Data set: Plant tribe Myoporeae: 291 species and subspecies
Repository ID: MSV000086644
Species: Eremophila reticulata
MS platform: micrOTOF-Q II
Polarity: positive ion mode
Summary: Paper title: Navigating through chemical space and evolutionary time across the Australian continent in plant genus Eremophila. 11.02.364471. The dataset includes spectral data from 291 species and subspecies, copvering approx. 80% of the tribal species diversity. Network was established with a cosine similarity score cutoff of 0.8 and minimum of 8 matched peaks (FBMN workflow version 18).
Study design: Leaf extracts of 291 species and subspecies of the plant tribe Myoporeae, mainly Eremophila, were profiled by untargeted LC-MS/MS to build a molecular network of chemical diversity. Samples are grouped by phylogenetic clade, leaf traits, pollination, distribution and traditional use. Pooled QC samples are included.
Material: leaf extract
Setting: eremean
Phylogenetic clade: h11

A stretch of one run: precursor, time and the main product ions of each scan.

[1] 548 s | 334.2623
91.054:20 105.071:23 109.100:23 117.070:29 131.087:55 143.087:22 145.100:26 185.131:44 276.236:100 277.235:34

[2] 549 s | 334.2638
74.060:17 81.070:14 93.068:16 95.087:16 131.088:35 143.085:16 159.116:14 185.134:24 276.235:100 277.239:25

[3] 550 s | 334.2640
91.054:21 95.085:26 105.069:20 109.100:21 117.070:19 131.086:51 145.103:33 185.132:38 276.233:100 277.240:23

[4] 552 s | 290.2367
69.071:12 95.087:10 100.076:10 105.068:10 109.099:6 121.100:9 122.100:7 133.100:7 232.206:100 233.207:16

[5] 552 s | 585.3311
145.103:12 201.163:35 211.148:25 219.175:13 229.161:46 247.171:38 257.156:11 275.166:100 276.169:25 293.176:36

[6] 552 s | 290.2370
69.070:11 81.069:5 95.085:8 100.076:8 107.085:6 121.099:6 122.096:9 148.113:5 232.207:100 233.211:16

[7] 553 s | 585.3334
201.164:36 211.149:28 229.159:41 230.164:10 247.170:47 257.152:13 275.164:100 276.167:24 293.174:37 294.176:10

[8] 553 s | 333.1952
79.054:49 95.086:100 105.072:55 131.085:75 143.086:56 145.101:57 159.117:47 169.103:52 211.150:45 276.229:46

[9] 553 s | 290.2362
69.070:9 95.086:6 100.075:6 121.098:5 122.097:8 148.112:4 187.149:5 232.207:100 233.209:19 272.234:5

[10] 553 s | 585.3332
201.164:38 211.146:40 229.159:40 230.160:10 247.170:46 257.155:19 275.165:100 276.169:27 293.180:56 294.176:12

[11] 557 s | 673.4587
175.077:10 189.093:9 255.209:10 273.222:22 301.218:100 302.219:15 319.228:42 320.231:10 337.237:15 338.237:7

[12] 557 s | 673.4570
175.077:8 189.091:14 255.211:15 273.222:34 274.224:6 301.217:100 302.220:26 319.228:41 320.233:9 337.234:20

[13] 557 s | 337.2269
69.069:100 91.054:68 95.086:94 105.070:75 109.101:68 133.101:70 143.084:64 145.101:91 189.091:52 255.211:75

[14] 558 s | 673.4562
175.075:9 189.092:12 255.211:13 273.223:29 274.226:7 301.216:100 302.221:21 319.227:38 320.230:9 337.236:23

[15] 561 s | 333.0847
83.049:15 93.069:4 163.039:11 169.101:6 171.113:6 182.024:13 183.031:4 197.045:100 198.046:8 217.119:4

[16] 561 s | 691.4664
177.054:8 255.214:15 256.212:7 273.221:54 274.224:13 301.216:100 302.216:31 319.230:50 320.239:16 337.231:9

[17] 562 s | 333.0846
83.048:8 93.069:6 107.087:6 131.085:6 143.085:9 163.043:14 164.035:5 182.023:11 197.045:100 198.050:7

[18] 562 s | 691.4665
255.212:16 256.209:4 273.221:66 274.226:14 301.217:100 302.223:25 317.209:6 319.227:65 320.232:12 337.237:7

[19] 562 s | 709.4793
255.211:15 256.212:3 273.222:56 274.222:13 301.217:100 302.221:21 319.228:85 320.231:19 321.232:3 337.240:6

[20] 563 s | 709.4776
255.212:14 256.214:3 273.222:59 274.225:12 301.217:100 302.220:24 319.227:91 320.232:18 337.234:4

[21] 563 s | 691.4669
255.210:20 256.218:5 273.223:66 274.223:16 301.217:100 302.219:23 317.208:5 319.228:67 320.231:14 337.235:5

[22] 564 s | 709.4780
255.212:14 273.222:56 274.225:11 301.217:100 302.220:22 319.227:88 320.231:19 337.238:4

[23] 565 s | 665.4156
127.110:7 255.215:14 273.221:66 274.223:15 275.167:11 293.180:11 301.216:100 302.219:23 319.225:70 320.233:16

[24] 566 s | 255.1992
69.069:21 129.071:49 131.086:59 142.077:17 143.085:100 145.101:27 157.100:50 171.118:43 185.131:17 199.151:20

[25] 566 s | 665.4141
145.101:8 255.208:16 273.220:72 274.230:15 275.165:11 293.178:11 301.215:100 302.220:21 319.228:62 320.232:16

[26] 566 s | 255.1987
69.070:16 128.060:16 129.069:38 131.086:51 143.086:100 145.101:34 157.100:42 171.116:42 185.131:22 199.148:25

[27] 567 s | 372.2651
127.111:32 131.085:52 143.083:30 145.100:55 187.149:100 199.150:44 255.216:47 273.220:99 274.220:29 301.217:84

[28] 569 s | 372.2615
105.070:38 127.111:42 131.084:50 145.104:51 171.116:25 187.149:57 199.147:29 255.214:50 273.222:100 301.216:66

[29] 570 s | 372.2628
105.071:30 127.111:38 131.085:47 145.101:50 187.147:62 199.148:27 255.210:53 273.220:100 301.215:57 302.218:23

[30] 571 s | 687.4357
145.104:9 255.208:22 273.223:69 274.224:19 301.215:100 302.218:19 315.193:13 319.228:74 320.231:12 333.207:6

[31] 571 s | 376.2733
86.059:9 87.043:11 98.060:33 116.070:12 147.116:6 232.206:12 318.243:100 319.245:26 358.278:7 362.064:7

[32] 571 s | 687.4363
255.211:22 273.221:73 274.223:19 287.204:6 301.216:100 302.221:24 315.204:7 319.229:56 320.230:15 333.199:5

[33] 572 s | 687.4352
131.084:6 255.211:17 273.221:73 274.225:14 287.201:7 301.217:100 302.220:22 315.196:6 319.230:60 320.229:19

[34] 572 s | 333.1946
69.034:42 93.069:40 117.069:42 125.097:40 129.071:35 131.087:100 143.083:54 145.099:42 159.115:35 185.135:87

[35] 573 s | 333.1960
69.034:38 81.070:42 91.054:46 97.064:40 105.069:42 125.096:43 129.069:38 131.085:96 145.101:37 185.132:100

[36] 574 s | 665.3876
241.195:12 251.180:22 269.191:45 270.195:16 287.198:90 288.206:22 297.184:21 315.196:100 316.201:18 333.207:53

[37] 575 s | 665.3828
195.113:14 251.180:21 252.178:12 269.190:61 287.202:100 288.202:20 297.183:29 315.195:83 316.200:26 333.206:44

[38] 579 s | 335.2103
71.049:36 105.069:32 127.111:45 131.085:100 143.085:27 145.100:39 157.101:26 173.131:30 175.148:25 185.132:83

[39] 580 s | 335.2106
71.050:29 109.102:26 117.070:29 127.112:39 129.070:26 131.085:100 143.087:29 145.102:33 175.147:35 185.133:89

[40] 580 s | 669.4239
253.194:19 271.206:55 272.210:12 289.217:88 290.221:18 299.204:16 317.211:100 318.213:23 335.222:44 336.226:10

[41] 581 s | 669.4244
253.194:15 271.206:56 272.209:10 289.216:92 290.220:18 299.201:17 317.211:100 318.215:22 335.221:44 336.226:10

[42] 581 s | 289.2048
71.050:23 81.071:29 91.054:85 105.069:25 117.073:44 129.070:31 131.085:100 143.084:51 169.104:23 185.133:70

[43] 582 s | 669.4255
253.196:15 271.206:58 272.209:11 289.217:93 290.220:18 299.201:18 317.211:100 318.214:23 335.223:44 336.225:11

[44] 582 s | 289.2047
81.068:28 91.054:44 117.070:62 129.069:39 131.086:100 132.089:21 143.085:35 145.100:22 157.099:21 185.135:51

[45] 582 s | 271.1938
91.051:15 105.068:16 117.075:22 129.070:38 131.084:100 141.069:17 143.086:45 145.101:21 155.082:14 185.136:72

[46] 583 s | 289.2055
71.050:23 81.070:30 91.054:79 105.070:29 117.070:29 129.070:36 131.087:100 143.086:41 169.099:21 185.133:34

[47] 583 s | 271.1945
91.054:29 105.072:28 117.069:42 129.069:46 131.085:96 143.086:53 145.104:31 157.100:25 169.101:23 185.132:100

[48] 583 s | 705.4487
253.194:9 271.207:35 272.208:8 289.217:58 290.219:10 299.202:11 317.213:100 318.217:19 335.224:56 336.225:12

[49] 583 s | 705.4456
253.191:10 271.206:38 272.210:9 289.217:59 290.220:12 299.201:11 317.211:100 318.214:19 335.223:59 336.226:13

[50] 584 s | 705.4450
253.198:12 271.205:39 272.211:7 289.217:57 290.219:12 299.201:14 317.212:100 318.215:26 335.223:62 336.226:14

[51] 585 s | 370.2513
127.111:48 131.086:100 145.100:31 173.132:25 175.149:29 185.136:45 197.133:26 253.197:40 271.206:56 289.215:49

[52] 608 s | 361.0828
121.068:21 128.071:28 303.049:40 311.056:30 316.260:44 328.055:100 344.263:20 345.063:53 346.066:60 347.071:31

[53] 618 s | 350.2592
93.074:49 133.064:50 133.104:59 136.053:45 156.094:43 201.130:55 205.106:56 297.195:64 331.187:53 332.257:100

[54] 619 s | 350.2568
69.068:44 74.060:73 95.085:33 116.100:33 117.073:48 121.066:33 161.063:39 173.096:47 332.256:100 348.260:34

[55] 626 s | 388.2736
70.066:38 107.049:63 114.055:79 116.070:100 121.065:47 154.096:47 161.097:49 342.285:75 361.051:49 376.080:88

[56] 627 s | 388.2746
69.071:47 107.050:29 114.054:78 116.072:100 121.067:26 154.086:38 161.096:42 342.278:65 370.279:51 376.082:29

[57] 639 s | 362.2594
102.055:16 116.071:12 119.095:14 147.115:12 304.224:38 304.314:12 305.225:12 316.263:100 317.270:17 346.075:13

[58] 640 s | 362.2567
69.068:10 102.055:12 147.113:11 206.153:8 248.225:10 304.229:35 305.235:9 316.264:100 317.270:20 344.260:11

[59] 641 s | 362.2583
102.054:15 128.070:5 206.161:5 274.213:7 304.230:28 305.230:7 316.266:100 317.267:13 317.336:5 344.263:4

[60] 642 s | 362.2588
95.085:4 102.055:13 109.099:5 248.203:4 274.218:4 304.228:43 305.232:14 316.264:100 317.268:24 344.253:4

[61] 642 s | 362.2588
69.070:8 74.060:5 95.083:5 102.055:10 121.096:5 304.231:30 305.232:6 316.264:100 317.265:16 344.256:6

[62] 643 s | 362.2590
81.068:9 95.086:8 102.054:13 119.086:7 121.101:7 131.084:5 304.229:35 305.235:7 316.266:100 317.264:22

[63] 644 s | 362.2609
69.070:8 102.056:12 107.086:7 121.101:16 131.086:13 135.118:11 147.112:8 304.227:47 316.266:100 317.265:27

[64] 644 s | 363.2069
81.069:12 91.055:11 95.085:8 102.053:11 107.087:11 131.086:17 145.098:14 304.231:33 316.263:100 317.265:27

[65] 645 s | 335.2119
97.064:28 105.069:53 109.101:41 119.089:29 131.087:83 133.100:34 145.102:53 173.134:28 185.132:41 187.147:100

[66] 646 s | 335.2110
95.086:43 105.071:77 109.102:44 131.085:100 145.101:98 155.088:40 173.133:44 185.132:48 187.150:93 271.207:47

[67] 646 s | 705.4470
253.195:12 271.207:25 272.212:6 289.215:10 299.201:46 300.203:11 317.212:100 318.215:23 335.223:42 336.226:12

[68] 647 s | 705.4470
253.197:12 271.207:24 272.211:4 289.218:10 299.202:47 300.206:8 317.213:100 318.216:23 335.224:40 336.226:10

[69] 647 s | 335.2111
105.071:87 109.101:52 125.095:37 131.085:79 133.101:39 145.102:89 173.133:40 185.133:37 187.149:100 253.198:34

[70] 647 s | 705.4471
253.196:11 271.207:26 272.210:4 289.217:9 299.202:45 300.204:9 317.213:100 318.216:21 335.223:41 336.227:9

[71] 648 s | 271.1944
91.055:32 105.070:100 109.103:17 131.085:65 143.085:54 145.100:43 155.083:22 169.101:24 185.133:29 187.150:22

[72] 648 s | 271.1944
91.054:34 105.070:100 117.070:14 131.085:62 143.085:40 145.103:38 155.085:19 169.102:16 185.133:21 187.146:24

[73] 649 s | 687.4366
253.197:15 271.208:42 272.207:8 289.216:14 299.203:63 300.212:9 317.212:100 318.218:20 335.222:42 336.219:9

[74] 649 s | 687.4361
253.196:18 271.205:36 272.211:7 289.218:11 299.202:44 300.204:10 317.212:100 318.219:14 335.222:37 336.228:9

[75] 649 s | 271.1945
91.053:42 97.065:23 105.070:100 109.101:19 131.086:77 143.085:27 145.101:39 155.087:28 169.099:19 185.130:21

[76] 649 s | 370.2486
105.071:35 109.101:38 131.086:45 145.101:60 169.102:34 173.135:44 187.149:46 253.196:50 271.206:100 299.201:63

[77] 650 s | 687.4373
253.194:20 271.206:34 272.208:9 289.213:14 299.201:54 300.206:12 317.212:100 318.218:28 335.221:46 336.225:11

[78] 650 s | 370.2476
105.069:35 109.102:45 131.086:62 145.101:59 173.133:50 187.149:45 253.196:60 271.207:100 299.203:63 317.211:39

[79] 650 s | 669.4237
253.197:24 254.199:10 271.207:46 272.206:20 289.222:17 299.202:70 300.207:16 317.213:100 318.223:13 335.223:38

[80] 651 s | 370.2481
109.101:55 131.085:43 145.101:60 169.102:34 173.132:45 187.150:45 253.195:57 271.205:100 299.201:65 317.215:32

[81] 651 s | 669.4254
253.195:22 257.187:14 271.206:58 272.214:10 289.217:20 299.201:72 300.210:13 317.213:100 318.211:16 335.226:27

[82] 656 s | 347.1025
128.064:4 133.102:4 161.130:4 177.054:18 178.056:4 182.022:15 197.045:100 198.050:16 287.241:5 332.099:4

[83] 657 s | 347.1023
164.010:4 177.056:21 182.021:8 197.045:100 198.050:12

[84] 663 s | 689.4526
255.206:14 273.222:37 299.198:22 301.217:45 317.207:18 319.231:25 617.419:26 635.426:100 636.435:39 653.432:13

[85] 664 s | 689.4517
255.209:18 273.220:49 299.202:18 301.217:77 317.209:17 319.224:20 617.446:15 618.423:14 635.430:100 636.438:43

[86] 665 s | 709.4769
245.148:13 255.208:20 273.224:45 291.232:58 301.218:53 302.218:20 319.228:100 320.233:36 337.238:80 338.240:16

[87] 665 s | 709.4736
245.156:16 255.213:25 273.222:45 291.233:62 301.218:68 302.218:20 319.228:100 320.232:20 337.238:95 338.247:24

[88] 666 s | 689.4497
255.211:25 273.220:66 299.197:40 301.215:68 317.213:27 319.228:40 618.424:20 635.428:100 636.438:57 637.440:18

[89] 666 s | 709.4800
245.157:14 255.209:19 273.220:43 291.232:53 301.216:70 302.221:15 319.227:100 320.232:23 337.240:69 338.246:13

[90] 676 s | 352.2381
69.069:46 95.085:49 105.070:31 109.101:72 131.085:41 143.085:34 145.101:33 149.060:36 271.205:52 299.202:100

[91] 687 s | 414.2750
145.104:51 187.150:43 199.153:34 201.163:47 255.210:100 256.213:36 273.221:95 301.220:92 361.240:57 362.243:30

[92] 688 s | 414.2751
109.101:44 145.104:47 187.150:37 199.145:43 201.164:67 255.212:93 273.223:100 274.226:35 301.216:86 361.240:63

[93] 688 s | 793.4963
273.223:7 301.217:18 302.212:3 319.223:7 361.238:100 362.243:21 363.244:4 379.248:37 380.251:10 739.489:4

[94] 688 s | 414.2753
105.070:31 109.101:39 131.087:42 145.104:30 199.148:36 201.163:62 255.208:100 273.222:99 301.218:92 361.241:67

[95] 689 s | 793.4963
273.226:5 301.217:23 302.224:6 319.222:5 319.268:3 361.238:100 362.240:28 379.248:37 380.244:17

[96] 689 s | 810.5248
301.212:11 361.238:80 361.349:5 362.244:15 379.251:100 380.254:21 397.260:30 398.267:7 414.282:62 415.284:20

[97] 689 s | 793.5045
273.218:3 301.217:17 302.215:4 319.224:5 361.238:100 362.240:24 363.245:4 379.251:34 380.263:8

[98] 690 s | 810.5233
301.217:11 319.226:5 361.238:59 362.240:23 379.248:100 380.253:24 397.258:22 398.258:7 414.287:59 415.290:16

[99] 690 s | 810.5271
273.228:5 301.218:17 361.237:72 362.249:14 379.248:100 380.257:27 397.257:26 398.264:4 414.286:77 415.296:18

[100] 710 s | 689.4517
255.207:20 273.221:39 299.196:25 301.218:61 319.232:20 617.418:31 618.425:17 635.425:100 636.434:53 637.437:24

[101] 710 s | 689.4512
255.210:23 271.204:22 273.222:48 289.218:23 299.201:30 301.215:70 317.209:25 617.415:27 635.432:100 636.433:64

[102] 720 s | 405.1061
344.093:23 357.056:23 372.083:43 373.116:24 375.070:56 376.076:29 389.083:60 390.095:100 391.101:25 391.164:19

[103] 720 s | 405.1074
347.077:27 347.127:15 357.061:13 372.083:24 373.079:16 375.075:57 389.085:50 390.102:100 391.111:13 391.159:12

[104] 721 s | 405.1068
347.073:20 357.065:16 361.087:11 372.084:38 373.089:14 375.073:60 376.078:22 389.085:48 390.095:100 391.099:26

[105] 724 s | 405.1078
344.088:7 347.077:22 357.062:18 372.085:33 373.089:13 375.072:53 376.077:9 389.088:40 390.095:100 391.102:21

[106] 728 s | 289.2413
81.070:62 93.071:65 95.086:51 107.086:72 109.100:60 119.086:40 121.102:100 149.134:79 161.133:36 203.177:55

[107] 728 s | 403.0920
261.080:24 347.076:20 357.061:27 372.080:39 373.053:14 375.075:45 388.077:24 389.085:52 390.096:100 391.086:12

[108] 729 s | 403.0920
261.078:41 347.075:31 347.117:29 357.061:34 372.086:69 373.055:21 375.070:86 388.078:48 389.092:45 390.099:100

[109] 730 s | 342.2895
81.070:27 95.085:32 107.085:29 109.101:36 121.100:55 127.110:40 149.132:100 161.130:26 163.150:31 203.180:34

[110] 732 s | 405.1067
344.091:14 347.075:32 357.056:10 359.077:19 372.085:45 375.072:94 376.074:23 389.087:19 390.096:100 391.101:18

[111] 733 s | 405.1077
344.090:14 347.077:32 359.077:19 372.084:48 373.088:10 375.072:95 376.075:21 389.088:19 390.096:100 391.097:19

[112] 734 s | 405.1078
344.091:14 347.077:30 359.076:20 372.085:44 373.091:10 375.071:96 376.075:19 389.087:21 390.095:100 391.098:18

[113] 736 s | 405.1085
344.087:13 347.077:33 359.078:18 372.085:45 373.090:9 375.072:100 376.076:20 389.089:21 390.096:96 391.098:18

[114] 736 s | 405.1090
344.090:12 347.076:32 359.080:20 372.085:48 373.088:10 375.072:100 376.075:20 389.088:19 390.096:95 391.099:18

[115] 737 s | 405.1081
344.090:12 347.077:30 359.076:19 372.085:45 373.089:9 375.072:100 376.076:17 389.089:17 390.095:92 391.097:18

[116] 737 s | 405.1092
344.091:12 347.077:29 359.077:17 372.085:44 373.089:9 375.072:100 376.077:20 389.087:20 390.095:93 391.100:17

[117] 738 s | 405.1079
344.089:13 347.077:32 359.076:18 372.085:48 373.088:11 375.072:100 376.076:19 389.087:19 390.096:92 391.098:18

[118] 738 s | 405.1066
344.088:12 347.078:29 359.076:19 372.085:43 373.089:10 375.071:100 376.076:20 389.088:17 390.096:94 391.099:18
